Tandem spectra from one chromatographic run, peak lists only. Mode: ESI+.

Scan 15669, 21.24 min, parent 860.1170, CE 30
144.109 16
196.953 17
241.178 16
272.185 16
302.783 100
302.804 38
346.253 16
721.112 18
721.194 40
721.259 21

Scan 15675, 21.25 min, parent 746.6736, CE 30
89.060 6
105.070 4
131.085 6
133.086 4
302.782 9
355.298 10
384.325 100
385.327 11
401.352 27
402.356 5

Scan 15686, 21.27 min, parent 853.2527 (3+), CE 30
239.236 9
267.268 3
551.502 60
552.506 5
579.533 100
580.537 10

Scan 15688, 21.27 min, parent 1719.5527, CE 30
302.798 55
579.529 33
580.537 19
601.516 27
602.519 20
721.436 16
857.757 40
858.759 54
883.770 100
884.773 79

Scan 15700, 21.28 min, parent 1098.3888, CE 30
76.965 20
99.057 16
302.797 100
367.214 18
396.928 17
448.923 22
536.265 19
633.902 21
664.421 19
707.100 47

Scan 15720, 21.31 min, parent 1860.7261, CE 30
135.117 8
147.117 14
161.132 15
175.148 12
189.163 6
243.210 10
302.794 35
369.351 100
370.354 25
721.535 10

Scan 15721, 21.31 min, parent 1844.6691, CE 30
132.713 29
135.117 30
195.345 29
250.993 37
302.780 88
302.801 100
391.970 33
631.565 57
704.151 59
1820.079 36

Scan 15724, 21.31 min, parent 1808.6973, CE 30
135.117 10
147.117 13
161.132 15
175.148 9
203.179 6
215.179 7
243.210 9
302.793 25
369.351 100
370.354 27

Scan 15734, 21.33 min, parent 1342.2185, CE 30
135.117 17
147.117 15
161.132 30
175.148 16
243.209 10
302.779 11
302.798 20
369.350 100
370.354 32
950.675 9

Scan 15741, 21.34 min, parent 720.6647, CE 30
164.085 62
190.000 63
205.225 66
277.120 68
302.785 100
302.801 95
337.812 70
385.329 88
504.187 74
670.972 74

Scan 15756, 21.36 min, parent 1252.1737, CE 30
135.116 29
147.117 41
161.132 33
301.289 30
302.799 74
313.288 34
369.352 100
370.354 33
383.367 35
384.327 32

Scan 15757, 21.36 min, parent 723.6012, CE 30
70.927 3
74.060 3
159.844 3
289.049 3
302.792 15
439.203 4
495.266 20
551.328 8
704.698 5
723.599 100

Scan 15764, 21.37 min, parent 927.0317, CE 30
81.070 25
98.043 20
102.103 19
155.949 21
297.903 18
302.795 100
309.940 23
332.738 20
541.440 23
703.557 44

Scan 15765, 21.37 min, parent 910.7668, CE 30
97.101 67
102.958 47
169.827 60
196.944 59
217.263 48
302.790 100
385.296 64
532.442 63

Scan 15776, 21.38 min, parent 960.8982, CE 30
74.060 47
74.097 44
302.799 100
381.386 36
591.571 33
655.097 31
677.546 43
702.961 46
703.022 41
731.864 35

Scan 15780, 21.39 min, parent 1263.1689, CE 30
161.132 29
203.179 22
302.795 77
369.351 100
597.577 24
686.487 22
701.650 21
898.492 21
915.949 21
1190.219 21

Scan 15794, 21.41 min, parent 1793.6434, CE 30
302.795 100
473.285 14
591.532 42
592.533 18
605.549 28
606.551 22
619.563 80
620.566 22
719.297 30
1599.304 14

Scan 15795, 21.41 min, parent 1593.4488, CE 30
111.397 13
159.805 14
177.019 14
210.957 14
279.167 14
283.214 13
302.786 100
592.535 20
619.565 17
720.214 38

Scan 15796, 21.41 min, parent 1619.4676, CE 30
302.787 100
302.810 26
365.579 15
434.547 15
619.566 23
651.511 15
720.210 23
720.284 27
1081.024 17
1537.060 15

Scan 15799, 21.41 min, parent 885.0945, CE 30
69.943 16
95.086 16
181.129 17
220.042 18
302.793 100
331.206 21
457.139 21
703.238 37
726.664 21

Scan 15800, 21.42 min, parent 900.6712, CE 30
138.992 12
271.309 12
302.790 100
338.786 13
471.525 12
526.159 14
535.054 12
562.796 15
713.269 20
856.433 13

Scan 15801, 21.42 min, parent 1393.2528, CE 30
147.116 31
273.258 21
289.351 21
302.794 100
369.351 99
378.995 20
541.466 22
703.842 28
796.297 23
816.357 24

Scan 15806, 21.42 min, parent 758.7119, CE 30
74.097 100
91.058 6
184.073 22
299.061 12
302.784 35
386.339 6
410.663 6
459.516 5
718.529 11
718.595 10

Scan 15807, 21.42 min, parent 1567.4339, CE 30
156.863 10
226.653 10
262.797 11
302.789 100
721.765 28
926.538 10
1008.828 11
1099.699 11
1184.796 11
1481.174 11

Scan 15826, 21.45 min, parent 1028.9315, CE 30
302.785 29
311.954 7
355.299 7
384.325 100
401.351 41
631.356 7
705.016 9
780.262 7
798.585 6
915.664 7

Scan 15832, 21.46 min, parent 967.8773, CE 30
88.056 10
105.070 10
171.811 9
302.779 18
302.801 23
355.299 12
384.325 100
386.341 41
401.351 29
570.023 10

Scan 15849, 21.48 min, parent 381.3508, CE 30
95.086 39
109.101 34
121.101 25
149.132 21
161.132 26
189.163 27
203.179 22
299.273 24
302.786 39
381.351 100

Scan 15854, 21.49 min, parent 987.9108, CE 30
95.086 43
109.101 43
242.005 43
302.781 63
302.801 100
330.157 43
382.269 58
403.359 52
487.089 54
569.867 50

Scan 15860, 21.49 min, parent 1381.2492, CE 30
135.117 15
147.117 21
161.132 21
175.148 16
243.211 17
302.789 40
369.351 100
370.354 40
1181.977 11
1315.125 12

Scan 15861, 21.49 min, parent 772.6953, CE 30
54.078 19
74.097 30
178.802 19
255.031 20
289.129 24
302.786 100
370.291 21
704.299 39

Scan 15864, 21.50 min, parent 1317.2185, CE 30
161.132 38
215.178 19
302.780 66
302.802 79
369.351 100
511.831 17
716.262 52
999.866 20
1112.801 17
1260.699 20

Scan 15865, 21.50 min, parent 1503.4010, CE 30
129.948 43
302.785 100
302.805 80
565.517 64
572.809 45
579.535 99
593.548 83
701.888 54
999.743 51
1220.349 49

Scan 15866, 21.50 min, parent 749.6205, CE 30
302.783 56
302.805 24
327.018 14
378.310 15
381.276 100
386.332 13
402.969 14
502.483 14
704.937 31
749.621 20

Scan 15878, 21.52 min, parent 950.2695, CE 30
88.941 11
93.081 9
181.094 10
302.789 100
433.020 10
569.113 12
721.187 16
721.255 20

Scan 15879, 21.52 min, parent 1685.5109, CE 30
121.101 21
135.117 27
265.253 26
302.794 44
603.535 38
604.536 26
631.565 75
632.568 51
659.596 100
660.599 53

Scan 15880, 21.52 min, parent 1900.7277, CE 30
135.117 17
265.252 23
293.284 19
302.803 14
603.534 41
604.537 21
631.565 73
632.568 35
659.596 100
660.600 52

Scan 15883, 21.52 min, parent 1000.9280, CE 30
302.793 100
344.004 12
384.326 49
401.353 14
596.883 12
624.264 12
647.003 15
674.722 14
719.523 32
719.589 15

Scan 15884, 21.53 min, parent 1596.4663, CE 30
265.251 20
302.790 100
401.087 22
603.539 25
659.594 32
660.597 49
704.324 31
858.411 20
868.207 21
1577.923 24

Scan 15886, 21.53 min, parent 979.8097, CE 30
97.101 27
131.896 26
262.918 27
302.782 100
302.805 40
510.727 27
523.431 29
592.976 31
704.745 51
704.812 44

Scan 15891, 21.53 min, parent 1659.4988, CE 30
239.236 16
302.787 100
577.517 28
605.548 47
606.552 37
631.560 12
633.580 23
659.597 43
660.597 23
722.031 22

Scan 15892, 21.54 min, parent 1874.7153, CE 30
302.794 52
577.517 22
603.533 39
605.549 50
606.552 28
631.565 49
632.567 23
633.580 26
659.596 100
660.599 53

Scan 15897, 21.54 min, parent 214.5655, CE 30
88.022 38
92.990 39
109.101 57
174.981 40
177.923 38
191.024 100
196.132 39

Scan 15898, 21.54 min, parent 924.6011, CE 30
69.070 53
81.070 67
83.086 50
95.086 97
109.102 59
144.957 41
302.779 75
302.802 100
703.885 49
922.122 40

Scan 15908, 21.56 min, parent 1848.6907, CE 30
265.252 23
302.786 23
577.518 74
578.522 37
605.549 100
606.554 46
633.580 90
634.584 42
659.596 86
660.601 39

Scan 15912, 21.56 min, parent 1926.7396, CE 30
265.252 23
302.791 100
603.533 71
659.595 65
664.941 19
685.609 24
686.615 26
939.003 19
1198.244 19
1309.872 19

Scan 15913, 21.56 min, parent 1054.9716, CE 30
114.128 100
137.080 6
174.978 6
184.073 71
252.876 6
302.782 7
302.799 13
601.504 7
737.973 6
970.277 6

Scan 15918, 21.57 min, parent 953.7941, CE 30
86.916 48
302.783 100
302.802 62
316.920 38
317.876 42
330.837 39
379.374 37
451.676 40
702.097 56
736.455 55

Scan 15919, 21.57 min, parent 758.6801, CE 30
62.093 14
73.959 14
74.097 100
97.109 14
184.073 52
302.784 24
302.801 15
359.027 13
453.824 14
507.592 15

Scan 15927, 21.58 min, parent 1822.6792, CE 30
302.793 85
551.501 24
577.517 25
605.551 59
606.551 39
631.564 22
633.581 100
634.584 53
659.594 46
721.403 30

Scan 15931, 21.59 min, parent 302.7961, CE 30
67.064 24
119.977 25
162.041 29
192.773 25
216.870 26
220.026 25
302.799 100

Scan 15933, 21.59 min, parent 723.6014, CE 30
95.087 5
207.177 5
216.769 4
302.783 13
302.804 7
347.360 5
439.202 9
495.264 32
551.326 9
723.600 100

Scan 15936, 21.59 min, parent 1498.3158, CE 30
142.121 34
302.800 56
369.350 100
391.792 34
504.177 37
701.147 41
760.167 34
854.422 35
1267.845 40
1360.694 42

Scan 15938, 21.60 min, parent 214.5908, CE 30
64.085 90
112.954 86
137.060 100
156.061 72

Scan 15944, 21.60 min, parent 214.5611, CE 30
58.909 63
74.938 51
80.106 50
115.028 53
181.214 52
191.024 100

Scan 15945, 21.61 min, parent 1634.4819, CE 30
250.827 17
302.782 100
302.804 60
348.857 21
551.503 21
579.533 34
580.537 24
633.580 51
721.408 40
1140.725 22

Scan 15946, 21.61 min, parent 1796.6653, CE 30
302.782 53
302.805 27
551.502 33
552.505 24
579.533 76
580.536 36
605.549 92
606.551 36
633.579 100
634.584 55

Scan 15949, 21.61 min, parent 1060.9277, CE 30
79.055 37
81.070 75
83.086 41
95.086 78
97.101 59
109.101 45
119.086 52
302.783 100
302.804 59
703.804 41

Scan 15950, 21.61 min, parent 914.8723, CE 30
97.101 14
139.998 12
193.945 13
219.967 14
302.797 100
490.126 14
518.026 14
557.294 14
654.899 14
717.967 28

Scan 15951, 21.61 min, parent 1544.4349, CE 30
106.637 20
129.636 21
143.897 20
302.795 100
455.445 20
633.581 33
649.155 21
703.618 41
971.603 26
1219.585 23

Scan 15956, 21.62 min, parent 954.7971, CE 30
83.903 33
86.919 36
274.073 46
293.212 42
302.783 100
439.942 38
499.383 39
521.726 48
558.072 39
566.817 47

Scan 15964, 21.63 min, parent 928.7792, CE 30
184.072 27
266.128 27
302.776 46
302.798 100
305.140 25
305.160 25
315.819 24
388.876 28
397.735 25
704.806 28

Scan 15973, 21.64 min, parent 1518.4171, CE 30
140.510 25
236.535 24
266.900 30
302.785 100
334.269 24
530.658 33
605.553 29
634.582 31
704.424 44
1359.549 36

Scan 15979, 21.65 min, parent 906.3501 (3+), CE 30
214.925 4
239.236 8
265.252 8
267.267 5
551.501 6
577.518 51
579.533 36
605.549 100
607.565 72
633.581 79

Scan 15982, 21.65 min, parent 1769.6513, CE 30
302.784 46
577.517 24
579.534 100
580.538 41
605.548 55
606.553 22
607.565 78
608.570 38
633.581 34
634.582 28

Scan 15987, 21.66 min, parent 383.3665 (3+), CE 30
95.086 9
109.101 9
149.132 9
175.148 12
189.164 14
271.241 11
301.288 30
302.792 27
313.288 20
383.366 100

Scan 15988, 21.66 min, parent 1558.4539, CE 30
169.556 13
215.542 16
257.572 13
302.795 100
607.560 19
717.840 29
717.911 14
1084.840 15
1278.354 14
1344.542 14

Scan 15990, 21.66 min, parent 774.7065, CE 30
74.097 100
171.015 6
184.072 7
302.784 12
374.322 6
384.326 26
401.353 7
483.375 6
701.730 7
753.735 7

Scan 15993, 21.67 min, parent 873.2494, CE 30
97.101 23
128.830 19
159.876 22
207.262 20
220.151 19
292.859 19
302.794 100
478.186 24
702.898 40
702.971 20

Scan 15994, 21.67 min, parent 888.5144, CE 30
118.027 39
158.021 37
233.228 41
302.782 100
302.804 78
355.248 36
367.414 39
702.887 70
771.130 40
848.739 43

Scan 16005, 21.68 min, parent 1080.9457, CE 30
86.097 9
116.882 4
184.073 100
185.077 10
282.900 4
302.792 17
330.321 4
371.088 4
414.789 4
847.725 4

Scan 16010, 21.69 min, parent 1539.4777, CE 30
302.783 80
302.804 33
551.502 19
579.534 100
580.537 55
607.565 64
608.568 40
718.519 37
954.846 15
1266.293 15

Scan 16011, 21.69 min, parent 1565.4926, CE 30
109.101 34
302.790 100
577.517 27
585.658 22
605.550 29
607.565 31
608.568 25
633.576 28
705.093 30
1461.703 21

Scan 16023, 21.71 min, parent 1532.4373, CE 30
111.999 30
302.788 97
579.533 100
580.536 73
607.565 89
608.567 36
702.032 43
710.497 33
933.467 31
1135.109 36

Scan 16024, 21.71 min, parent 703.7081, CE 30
302.796 37
356.302 16
384.326 59
385.329 100
386.331 81
402.354 17
403.358 18
529.381 14
611.078 15
701.903 13

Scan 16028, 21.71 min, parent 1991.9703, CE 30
147.117 15
161.132 18
175.148 9
189.163 6
233.226 6
243.210 9
287.273 5
302.798 9
369.351 100
370.354 26

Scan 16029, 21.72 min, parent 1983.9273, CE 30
147.117 14
149.132 7
161.132 17
175.148 9
189.164 6
203.179 6
243.210 10
287.273 6
369.351 100
370.354 27

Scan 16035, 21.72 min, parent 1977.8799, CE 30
147.117 15
149.132 9
161.132 14
175.148 10
214.023 6
215.179 6
233.226 6
243.210 9
369.351 100
370.354 24

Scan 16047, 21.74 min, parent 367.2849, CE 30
114.049 14
132.887 14
161.108 15
302.787 100
338.231 16
361.693 16

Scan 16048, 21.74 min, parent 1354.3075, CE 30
124.049 14
129.980 14
302.791 100
369.351 18
564.645 17
712.194 32
859.764 15
876.932 17
882.912 17
1272.223 16

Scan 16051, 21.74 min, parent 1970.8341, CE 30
147.117 17
149.132 7
161.132 16
175.148 7
189.163 6
215.179 6
243.210 6
259.241 9
369.351 100
370.354 26

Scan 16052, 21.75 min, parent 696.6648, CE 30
62.012 73
65.912 63
119.850 100
240.026 74
363.177 77
423.223 82
495.014 84
497.744 68
525.660 82
667.236 76

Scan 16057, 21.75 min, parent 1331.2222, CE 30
302.782 95
302.804 56
305.244 50
312.288 41
369.350 100
370.354 49
371.357 29
673.587 47
680.629 48
710.761 39

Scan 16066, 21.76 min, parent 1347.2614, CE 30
302.781 100
302.805 81
363.447 31
370.355 34
513.967 28
711.929 44
712.001 38
747.966 28
821.050 30
1144.575 27

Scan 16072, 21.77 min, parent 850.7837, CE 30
81.117 20
119.837 20
153.917 22
276.789 22
283.715 23
291.224 23
302.777 28
302.796 100
491.478 31
627.889 23

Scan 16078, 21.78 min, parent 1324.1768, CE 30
147.117 24
161.132 30
302.783 67
302.807 28
305.245 100
369.351 38
370.354 57
371.357 33
673.588 80
711.316 26

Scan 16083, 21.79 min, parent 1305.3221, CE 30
302.798 86
496.144 94
639.519 85
723.848 100
746.574 100
949.162 88

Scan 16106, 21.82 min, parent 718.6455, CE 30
264.193 14
279.092 16
302.793 19
355.299 15
384.324 100
401.352 22
464.110 15
543.307 17
581.926 15
693.787 17

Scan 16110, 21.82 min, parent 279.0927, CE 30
58.902 4
103.884 5
149.023 39
219.057 6
279.093 100

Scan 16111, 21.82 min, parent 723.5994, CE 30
86.028 7
278.694 6
302.787 41
313.225 6
421.025 7
495.265 49
551.326 19
582.284 8
713.022 13
723.601 100

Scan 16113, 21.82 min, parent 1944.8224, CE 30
135.117 13
147.117 15
161.132 25
175.148 8
189.164 6
243.210 9
302.794 47
369.351 100
370.354 27
722.598 9

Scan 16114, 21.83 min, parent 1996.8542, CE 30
147.117 15
149.132 6
161.132 14
175.148 9
243.210 11
302.790 45
302.813 8
369.351 100
370.354 22
722.643 9

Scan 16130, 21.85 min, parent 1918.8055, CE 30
135.117 9
147.117 17
149.132 7
161.132 15
175.148 8
233.226 7
243.210 8
302.790 9
369.351 100
370.354 21

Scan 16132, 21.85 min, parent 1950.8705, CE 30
135.116 13
147.116 16
161.133 17
302.778 42
302.804 48
369.351 100
370.355 25
722.469 13
722.549 17
1762.047 12

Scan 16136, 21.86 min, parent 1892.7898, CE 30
135.117 12
147.117 15
149.132 6
161.132 16
175.148 9
215.179 6
233.226 6
243.211 8
369.351 100
370.354 25

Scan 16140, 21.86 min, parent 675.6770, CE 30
57.071 52
83.086 36
85.102 52
95.086 57
302.784 100
302.805 67
327.706 34
369.351 72
417.038 38
627.546 39

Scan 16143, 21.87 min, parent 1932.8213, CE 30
135.117 19
161.132 17
301.288 27
302.791 54
313.288 22
369.351 100
370.355 21
383.367 49
384.369 11
710.543 14

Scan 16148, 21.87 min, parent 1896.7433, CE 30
212.852 51
212.865 57
279.229 100
280.232 23
290.530 23
369.352 29
647.573 84
648.574 38
1450.083 22
1814.906 24

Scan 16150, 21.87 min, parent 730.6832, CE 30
151.034 18
265.012 20
279.315 19
302.781 37
302.803 36
384.325 71
386.340 100
551.059 19
599.801 23
702.288 20

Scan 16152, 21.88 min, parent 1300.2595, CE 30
135.117 16
147.116 28
302.793 69
369.351 100
382.340 12
403.802 13
639.959 14
648.971 14
668.154 13
988.455 17

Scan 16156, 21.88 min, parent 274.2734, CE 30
78.955 3
95.086 3
97.852 2
101.031 3
124.112 3
133.019 2
223.191 2
233.077 3
256.178 4
274.273 100

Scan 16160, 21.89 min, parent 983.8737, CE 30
105.070 3
131.085 5
302.783 5
302.804 4
355.299 13
367.299 5
384.325 100
401.352 32

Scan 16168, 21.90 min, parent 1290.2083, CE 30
148.859 19
161.132 20
302.772 27
302.795 100
340.883 18
369.351 31
632.042 18
654.140 19
710.221 26
814.717 19

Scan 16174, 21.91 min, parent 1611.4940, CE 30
214.601 21
302.775 26
302.799 100
687.629 19
719.912 43
798.983 18
1015.372 17
1056.524 17
1270.345 16
1325.901 16

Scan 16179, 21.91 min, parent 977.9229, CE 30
92.958 31
109.082 34
211.908 39
211.916 90
211.929 100
302.797 57
381.382 30
487.375 29
505.563 29
645.970 31

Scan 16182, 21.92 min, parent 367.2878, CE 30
56.070 48
72.944 38
165.104 34
302.784 100
302.803 73

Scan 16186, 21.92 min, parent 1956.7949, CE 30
135.116 15
149.132 12
265.252 31
302.798 45
349.346 17
603.533 74
604.535 34
687.627 100
688.632 62
721.958 14

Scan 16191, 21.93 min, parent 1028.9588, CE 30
140.887 11
302.778 18
302.799 42
372.994 11
384.325 100
385.329 15
401.352 42
473.181 12
623.080 11
822.291 12

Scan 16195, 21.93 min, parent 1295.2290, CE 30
147.116 42
159.927 36
161.132 50
302.801 90
369.351 100
429.181 40
459.461 44
521.024 34
701.936 49
1043.367 39

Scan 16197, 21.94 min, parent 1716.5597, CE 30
135.117 23
265.252 28
302.779 31
302.800 52
416.332 17
603.534 68
604.537 55
687.627 100
688.632 81
704.840 24

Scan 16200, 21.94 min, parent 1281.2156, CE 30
122.990 12
147.117 32
161.132 26
175.148 14
302.782 31
302.802 17
369.350 100
702.014 16
714.824 13
954.375 14

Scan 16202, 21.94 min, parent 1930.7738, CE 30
265.252 26
349.346 19
577.519 33
578.522 13
603.533 46
604.537 20
661.612 30
662.612 13
687.627 100
688.631 50

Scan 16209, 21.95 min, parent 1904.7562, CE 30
239.236 18
265.252 16
302.793 47
349.346 22
577.517 100
578.522 42
661.612 93
662.616 39
687.627 73
688.630 46

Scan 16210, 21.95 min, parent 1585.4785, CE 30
159.822 13
302.789 100
345.873 14
372.135 13
390.928 13
577.518 26
661.610 27
718.890 27
718.966 13
1542.441 14

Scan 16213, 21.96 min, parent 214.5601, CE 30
150.963 38
158.027 35
176.117 31
191.024 100

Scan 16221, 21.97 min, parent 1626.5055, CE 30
302.788 100
499.208 21
557.888 19
577.518 38
678.202 19
687.626 43
688.408 19
688.628 39
704.694 36
1113.156 20

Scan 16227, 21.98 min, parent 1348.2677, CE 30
189.164 42
265.825 40
287.272 57
288.277 46
301.289 68
302.796 100
383.367 85
384.368 56
1070.102 40
1341.990 41

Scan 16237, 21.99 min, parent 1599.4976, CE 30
244.579 38
275.847 32
302.797 100
308.200 30
444.678 33
528.334 34
577.519 86
661.612 63
662.612 50
1341.527 32

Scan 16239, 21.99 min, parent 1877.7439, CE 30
239.236 18
302.795 30
551.501 40
552.506 16
577.517 51
578.519 19
661.611 100
662.615 58
687.626 23
688.631 20

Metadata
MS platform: Thermo Q Exactive HF-X Orbitrap
This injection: method: data-dependent MS2, positive mode; run type: pooled QC; material: Hep3B Cells; chromatography: Reversed phase; Thermo Accucore C30 (150 x 2.1mm,2.6um)
Dataset: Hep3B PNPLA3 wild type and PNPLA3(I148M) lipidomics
